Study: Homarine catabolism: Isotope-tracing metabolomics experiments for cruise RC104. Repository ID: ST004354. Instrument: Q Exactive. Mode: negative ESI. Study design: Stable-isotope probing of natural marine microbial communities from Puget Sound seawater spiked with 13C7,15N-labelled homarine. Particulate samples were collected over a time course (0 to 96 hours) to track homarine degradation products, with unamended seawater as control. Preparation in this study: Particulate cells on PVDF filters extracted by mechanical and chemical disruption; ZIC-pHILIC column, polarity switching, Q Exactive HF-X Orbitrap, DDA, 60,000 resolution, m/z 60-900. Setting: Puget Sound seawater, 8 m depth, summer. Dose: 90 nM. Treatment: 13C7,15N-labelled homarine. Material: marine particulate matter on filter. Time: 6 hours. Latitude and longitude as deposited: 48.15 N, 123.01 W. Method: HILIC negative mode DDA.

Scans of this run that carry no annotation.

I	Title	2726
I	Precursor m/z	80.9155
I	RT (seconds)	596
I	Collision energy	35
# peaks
(80.916,999)

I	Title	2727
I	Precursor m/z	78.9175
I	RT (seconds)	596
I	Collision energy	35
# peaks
(78.918,999)

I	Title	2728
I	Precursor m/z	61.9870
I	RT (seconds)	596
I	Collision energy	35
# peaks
(61.987,999)
(61.995,260)

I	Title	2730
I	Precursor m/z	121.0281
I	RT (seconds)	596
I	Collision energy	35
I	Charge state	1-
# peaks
(65.013,260)
(65.997,472)
(66.905,162)
(93.033,368)
(94.992,263)
(118.980,153)
(121.028,999)

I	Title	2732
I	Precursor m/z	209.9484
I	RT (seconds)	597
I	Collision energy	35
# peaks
(61.987,999)
(141.001,62)
(156.012,54)
(209.949,489)

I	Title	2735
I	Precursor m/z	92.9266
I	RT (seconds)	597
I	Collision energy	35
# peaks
(52.959,16)
(65.013,120)
(65.038,45)
(65.997,25)
(73.010,134)
(74.989,29)
(78.984,15)
(79.057,16)
(79.062,19)
(83.119,14)
(92.927,999)

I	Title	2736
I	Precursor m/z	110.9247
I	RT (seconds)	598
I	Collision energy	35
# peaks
(55.930,10)
(57.035,11)
(58.029,16)
(68.013,13)
(85.900,11)
(110.925,999)

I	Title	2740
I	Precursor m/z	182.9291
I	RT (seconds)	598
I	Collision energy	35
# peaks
(61.987,999)
(78.918,91)
(80.916,99)
(182.929,477)

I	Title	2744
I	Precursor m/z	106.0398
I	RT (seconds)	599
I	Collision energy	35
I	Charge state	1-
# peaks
(59.995,40)
(60.054,14)
(64.018,127)
(65.013,143)
(75.083,13)
(92.987,15)
(106.040,999)

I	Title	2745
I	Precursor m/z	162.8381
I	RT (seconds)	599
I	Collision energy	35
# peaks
(80.916,59)
(121.051,17)
(162.838,999)

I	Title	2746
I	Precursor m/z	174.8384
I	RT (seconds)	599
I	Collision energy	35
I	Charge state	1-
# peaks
(78.918,422)
(80.916,535)
(174.838,999)

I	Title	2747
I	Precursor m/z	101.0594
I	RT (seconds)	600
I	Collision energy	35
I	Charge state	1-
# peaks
(56.994,77)
(58.029,173)
(73.028,85)
(101.060,999)

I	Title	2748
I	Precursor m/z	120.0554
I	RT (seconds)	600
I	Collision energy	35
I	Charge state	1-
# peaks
(61.987,120)
(64.983,25)
(65.013,52)
(74.908,25)
(79.029,38)
(120.056,999)

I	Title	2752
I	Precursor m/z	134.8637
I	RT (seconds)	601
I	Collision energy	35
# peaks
(99.925,6)
(134.864,999)

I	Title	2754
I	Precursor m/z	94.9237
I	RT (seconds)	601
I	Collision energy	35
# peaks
(76.969,999)

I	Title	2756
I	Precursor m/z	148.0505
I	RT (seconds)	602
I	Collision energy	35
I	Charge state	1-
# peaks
(61.077,151)
(65.013,344)
(65.997,305)
(74.993,189)
(92.049,313)
(106.040,399)
(146.097,531)
(148.051,999)

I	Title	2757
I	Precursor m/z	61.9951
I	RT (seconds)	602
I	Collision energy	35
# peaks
(61.987,999)
(61.995,234)

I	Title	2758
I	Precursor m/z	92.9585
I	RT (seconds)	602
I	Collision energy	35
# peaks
(65.013,351)
(65.038,116)
(65.997,105)
(73.010,198)
(74.989,143)
(90.994,61)
(92.959,999)

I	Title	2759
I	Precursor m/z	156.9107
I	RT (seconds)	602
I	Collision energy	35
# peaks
(61.987,999)
(78.918,58)
(80.916,130)
(93.053,143)
(130.040,67)
(156.911,379)

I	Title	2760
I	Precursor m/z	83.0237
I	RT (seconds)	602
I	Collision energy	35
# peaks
(65.013,7)
(66.958,10)
(68.000,6)
(72.881,6)
(83.024,999)

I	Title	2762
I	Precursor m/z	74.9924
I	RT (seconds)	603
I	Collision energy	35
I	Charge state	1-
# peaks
(59.966,6)
(74.993,999)

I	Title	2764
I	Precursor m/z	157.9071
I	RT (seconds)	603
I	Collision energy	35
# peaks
(61.987,999)
(157.907,692)

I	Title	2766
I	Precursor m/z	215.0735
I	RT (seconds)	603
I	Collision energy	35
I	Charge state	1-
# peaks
(65.957,110)
(66.965,202)
(78.918,163)
(80.916,168)
(110.925,38)
(134.864,130)
(136.862,57)
(142.915,44)
(144.000,45)
(144.008,68)
(147.100,70)
(149.115,119)
(188.879,320)
(215.074,999)

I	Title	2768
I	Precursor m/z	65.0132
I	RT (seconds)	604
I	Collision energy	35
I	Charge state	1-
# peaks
(63.995,5)
(64.005,24)
(64.969,10)
(65.013,999)

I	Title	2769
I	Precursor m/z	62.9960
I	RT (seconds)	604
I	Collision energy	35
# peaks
(62.996,999)

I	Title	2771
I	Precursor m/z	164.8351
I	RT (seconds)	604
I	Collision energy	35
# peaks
(61.987,20)
(82.040,10)
(121.028,31)
(149.009,12)
(164.835,999)

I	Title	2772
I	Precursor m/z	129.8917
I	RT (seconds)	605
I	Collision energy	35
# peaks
(65.013,32)
(89.013,9)
(127.055,5)
(129.892,999)

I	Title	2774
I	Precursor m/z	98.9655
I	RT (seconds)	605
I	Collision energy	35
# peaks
(58.571,827)
(69.224,852)
(73.535,999)
(86.633,832)
(90.425,849)
(96.879,926)

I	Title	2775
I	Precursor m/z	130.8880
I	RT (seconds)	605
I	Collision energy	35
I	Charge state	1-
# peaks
(89.013,6)
(130.888,999)

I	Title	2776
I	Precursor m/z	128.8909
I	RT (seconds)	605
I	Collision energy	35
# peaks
(128.891,999)

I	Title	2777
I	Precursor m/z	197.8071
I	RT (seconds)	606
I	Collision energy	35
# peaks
(160.841,361)
(162.838,999)
(197.807,703)

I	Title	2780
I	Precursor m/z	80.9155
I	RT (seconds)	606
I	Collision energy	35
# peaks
(80.916,999)
(80.964,6)

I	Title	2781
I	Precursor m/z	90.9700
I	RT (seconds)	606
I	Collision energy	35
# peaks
(50.002,67)
(59.966,16)
(64.018,27)
(65.013,16)
(74.990,149)
(75.961,18)
(90.970,999)

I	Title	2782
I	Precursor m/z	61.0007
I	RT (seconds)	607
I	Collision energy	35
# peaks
(60.992,999)

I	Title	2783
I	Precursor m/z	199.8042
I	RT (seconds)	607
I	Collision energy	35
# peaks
(61.987,45)
(78.918,250)
(162.838,999)
(164.835,865)
(199.804,943)

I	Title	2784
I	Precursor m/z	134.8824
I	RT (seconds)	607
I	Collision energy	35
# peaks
(99.924,22)
(134.882,999)

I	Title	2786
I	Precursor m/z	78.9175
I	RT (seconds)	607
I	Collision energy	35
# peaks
(78.918,999)

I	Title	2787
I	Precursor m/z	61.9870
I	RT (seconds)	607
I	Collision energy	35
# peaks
(61.987,999)
(61.995,197)

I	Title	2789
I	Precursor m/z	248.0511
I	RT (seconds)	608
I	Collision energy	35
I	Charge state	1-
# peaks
(78.917,184)
(80.915,170)
(128.891,178)
(130.888,213)
(131.889,194)
(132.885,156)
(166.053,617)
(188.818,117)
(189.880,143)
(190.816,200)
(196.064,999)
(198.060,119)
(216.037,530)
(248.054,120)

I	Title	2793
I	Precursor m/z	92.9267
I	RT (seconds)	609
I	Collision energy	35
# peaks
(65.013,77)
(65.997,32)
(72.904,13)
(72.918,12)
(73.010,52)
(74.990,29)
(92.927,999)

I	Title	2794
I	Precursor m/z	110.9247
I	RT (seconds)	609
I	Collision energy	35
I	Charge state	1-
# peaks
(67.029,12)
(68.013,7)
(110.925,999)

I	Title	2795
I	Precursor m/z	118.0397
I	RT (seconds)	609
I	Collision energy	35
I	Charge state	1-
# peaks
(64.018,536)
(65.013,325)
(68.967,206)
(69.063,225)
(88.088,209)
(91.029,373)
(118.040,999)

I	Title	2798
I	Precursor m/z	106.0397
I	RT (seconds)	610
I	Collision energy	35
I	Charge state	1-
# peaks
(59.995,27)
(64.018,114)
(65.013,174)
(79.029,8)
(106.040,999)

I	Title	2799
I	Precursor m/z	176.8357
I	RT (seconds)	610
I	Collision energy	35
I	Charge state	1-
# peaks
(78.918,225)
(80.916,765)
(176.836,999)

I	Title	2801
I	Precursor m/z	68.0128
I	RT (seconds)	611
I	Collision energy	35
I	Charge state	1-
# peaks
(50.002,308)
(52.765,18)
(58.953,15)
(59.737,17)
(62.257,16)
(65.997,38)
(68.013,999)

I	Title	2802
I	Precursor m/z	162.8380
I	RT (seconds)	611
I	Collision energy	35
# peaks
(80.916,24)
(121.051,17)
(162.838,999)

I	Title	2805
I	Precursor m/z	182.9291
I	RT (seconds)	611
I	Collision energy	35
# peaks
(61.987,999)
(78.918,56)
(80.916,66)
(182.929,468)

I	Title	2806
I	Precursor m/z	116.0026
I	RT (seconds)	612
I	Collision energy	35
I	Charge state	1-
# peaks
(65.013,570)
(72.044,537)
(78.987,296)
(80.916,793)
(89.013,999)
(96.103,379)
(98.023,543)
(99.021,303)

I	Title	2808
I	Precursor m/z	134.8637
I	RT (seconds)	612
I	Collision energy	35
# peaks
(99.924,6)
(134.864,999)

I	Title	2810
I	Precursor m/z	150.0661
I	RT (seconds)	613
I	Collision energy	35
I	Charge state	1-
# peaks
(64.053,81)
(65.013,180)
(67.029,464)
(71.907,81)
(81.044,270)
(91.029,92)
(92.927,999)
(92.959,360)
(106.040,117)
(108.055,448)
(109.039,363)
(122.893,240)
(123.055,97)
(150.066,277)

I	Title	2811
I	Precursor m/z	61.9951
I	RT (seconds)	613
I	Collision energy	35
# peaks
(61.987,999)
(61.995,165)

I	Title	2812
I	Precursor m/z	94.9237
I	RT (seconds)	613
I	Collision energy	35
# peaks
(76.969,999)
(94.924,67)

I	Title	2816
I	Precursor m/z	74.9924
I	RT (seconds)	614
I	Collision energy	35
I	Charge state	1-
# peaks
(59.966,8)
(74.993,999)

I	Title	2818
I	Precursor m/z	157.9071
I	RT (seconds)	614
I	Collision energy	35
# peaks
(61.987,999)
(157.907,700)

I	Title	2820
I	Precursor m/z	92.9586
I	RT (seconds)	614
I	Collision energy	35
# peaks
(54.917,57)
(65.013,440)
(65.038,97)
(65.997,173)
(73.010,178)
(92.959,999)

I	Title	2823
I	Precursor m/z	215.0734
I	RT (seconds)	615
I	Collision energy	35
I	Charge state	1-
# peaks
(65.957,106)
(66.965,205)
(78.918,48)
(80.916,59)
(93.053,45)
(134.864,37)
(142.915,260)
(142.996,38)
(144.000,49)
(144.008,70)
(147.100,89)
(149.115,144)
(188.879,440)
(215.073,999)

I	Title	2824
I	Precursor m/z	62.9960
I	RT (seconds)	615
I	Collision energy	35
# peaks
(60.992,7)
(62.996,999)

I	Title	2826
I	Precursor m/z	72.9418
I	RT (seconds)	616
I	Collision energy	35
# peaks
(51.095,81)
(64.876,107)
(66.894,101)
(72.942,999)

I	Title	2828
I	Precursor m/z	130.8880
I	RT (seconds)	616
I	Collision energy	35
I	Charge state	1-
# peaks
(130.888,999)

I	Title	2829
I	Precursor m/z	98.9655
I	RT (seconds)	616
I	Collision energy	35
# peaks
(51.555,738)
(52.396,748)
(52.686,847)
(70.046,999)
(73.074,869)
(73.204,815)
(87.773,904)

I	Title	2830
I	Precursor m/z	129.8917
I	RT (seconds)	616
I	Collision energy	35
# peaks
(65.013,7)
(129.892,999)

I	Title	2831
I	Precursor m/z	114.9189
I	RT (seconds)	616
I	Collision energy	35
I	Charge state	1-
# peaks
(71.013,70)
(71.049,46)
(78.918,146)
(111.106,24)
(114.919,999)

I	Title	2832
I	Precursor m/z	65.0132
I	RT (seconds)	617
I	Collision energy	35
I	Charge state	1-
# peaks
(59.654,10)
(62.884,8)
(65.013,999)

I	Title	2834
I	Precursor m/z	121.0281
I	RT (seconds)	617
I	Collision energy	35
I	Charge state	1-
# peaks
(69.887,166)
(73.020,149)
(91.926,169)
(93.033,389)
(121.028,999)

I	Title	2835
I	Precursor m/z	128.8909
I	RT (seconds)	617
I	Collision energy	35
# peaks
(128.891,999)

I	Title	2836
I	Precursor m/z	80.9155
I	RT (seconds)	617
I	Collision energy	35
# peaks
(80.916,999)
(80.964,9)
(81.045,5)

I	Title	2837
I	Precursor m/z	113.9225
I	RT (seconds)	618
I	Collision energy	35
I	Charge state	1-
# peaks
(62.987,51)
(72.008,94)
(113.923,999)

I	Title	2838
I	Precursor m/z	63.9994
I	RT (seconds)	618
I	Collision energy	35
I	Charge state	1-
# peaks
(53.958,40)
(61.017,43)
(63.999,999)

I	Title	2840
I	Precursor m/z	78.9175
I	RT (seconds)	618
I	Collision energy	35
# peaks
(78.918,999)

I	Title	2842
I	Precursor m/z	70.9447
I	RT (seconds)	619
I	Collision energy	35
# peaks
(53.779,77)
(61.045,68)
(63.540,72)
(66.364,84)
(67.697,67)
(68.922,70)
(69.022,74)
(69.083,72)
(69.085,75)
(70.945,999)

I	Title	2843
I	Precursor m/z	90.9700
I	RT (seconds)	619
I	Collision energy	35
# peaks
(50.002,112)
(53.013,14)
(59.966,44)
(64.018,33)
(74.989,182)
(75.961,21)
(79.033,20)
(79.943,18)
(90.970,999)

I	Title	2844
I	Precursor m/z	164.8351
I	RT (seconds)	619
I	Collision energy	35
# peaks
(61.987,24)
(82.040,24)
(121.028,43)
(149.009,16)
(164.835,999)

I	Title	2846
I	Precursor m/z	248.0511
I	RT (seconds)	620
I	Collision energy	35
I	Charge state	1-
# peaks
(117.058,83)
(128.891,68)
(129.892,92)
(130.888,123)
(166.053,756)
(179.886,75)
(196.064,999)
(198.060,127)
(211.038,74)
(237.800,87)
(248.054,233)

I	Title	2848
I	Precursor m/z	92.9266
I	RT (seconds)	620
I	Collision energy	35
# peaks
(65.013,56)
(66.903,16)
(73.010,34)
(92.927,999)

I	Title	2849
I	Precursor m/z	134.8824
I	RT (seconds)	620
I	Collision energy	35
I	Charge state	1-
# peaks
(75.007,18)
(99.924,15)
(134.882,999)

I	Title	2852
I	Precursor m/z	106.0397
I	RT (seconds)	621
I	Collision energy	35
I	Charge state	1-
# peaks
(59.995,23)
(64.018,118)
(65.013,179)
(78.005,8)
(106.040,999)

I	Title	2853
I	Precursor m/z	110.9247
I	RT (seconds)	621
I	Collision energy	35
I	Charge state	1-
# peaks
(67.029,6)
(79.977,7)
(110.925,999)

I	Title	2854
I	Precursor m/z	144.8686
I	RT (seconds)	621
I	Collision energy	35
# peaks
(72.942,8)
(77.924,5)
(81.965,5)
(83.049,14)
(85.906,6)
(100.097,6)
(100.925,7)
(101.059,18)
(118.040,72)
(144.869,999)

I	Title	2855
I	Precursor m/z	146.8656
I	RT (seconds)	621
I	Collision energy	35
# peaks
(79.014,7)
(79.016,6)
(82.040,8)
(94.061,5)
(95.984,5)
(105.044,14)
(123.972,6)
(146.866,999)

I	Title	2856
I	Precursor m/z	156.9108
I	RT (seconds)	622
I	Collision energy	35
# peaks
(61.987,999)
(93.053,94)
(130.040,50)
(156.911,379)

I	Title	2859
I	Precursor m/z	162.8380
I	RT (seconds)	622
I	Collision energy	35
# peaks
(80.916,6)
(121.051,22)
(162.838,999)

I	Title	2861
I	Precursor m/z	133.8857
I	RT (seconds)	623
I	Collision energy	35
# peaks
(65.013,14)
(70.962,7)
(78.977,8)
(80.915,10)
(107.024,9)
(133.886,999)

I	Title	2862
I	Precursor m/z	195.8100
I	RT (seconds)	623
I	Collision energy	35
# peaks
(160.841,999)
(195.810,513)

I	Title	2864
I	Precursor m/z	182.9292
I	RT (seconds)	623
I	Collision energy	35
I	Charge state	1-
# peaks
(61.987,999)
(182.929,460)

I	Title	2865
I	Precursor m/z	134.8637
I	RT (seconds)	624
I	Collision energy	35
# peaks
(75.008,9)
(99.924,6)
(134.864,999)

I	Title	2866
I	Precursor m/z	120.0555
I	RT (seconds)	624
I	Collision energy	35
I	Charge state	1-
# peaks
(61.987,115)
(65.013,44)
(78.965,31)
(79.029,47)
(120.056,999)

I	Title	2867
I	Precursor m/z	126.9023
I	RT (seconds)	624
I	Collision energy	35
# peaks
(81.044,41)
(117.885,31)
(118.897,30)
(124.939,38)
(126.902,999)

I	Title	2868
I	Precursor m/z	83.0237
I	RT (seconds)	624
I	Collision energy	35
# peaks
(54.922,7)
(78.890,6)
(83.024,999)

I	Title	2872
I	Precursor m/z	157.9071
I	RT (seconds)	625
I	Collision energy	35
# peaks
(61.987,999)
(157.907,676)

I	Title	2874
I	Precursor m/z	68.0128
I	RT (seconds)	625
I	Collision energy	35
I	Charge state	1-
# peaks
(50.002,402)
(57.744,20)
(58.322,20)
(58.870,24)
(59.221,19)
(63.700,23)
(65.997,24)
(68.013,999)

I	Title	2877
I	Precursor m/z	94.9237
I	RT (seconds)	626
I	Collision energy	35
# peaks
(76.969,999)
(94.924,106)
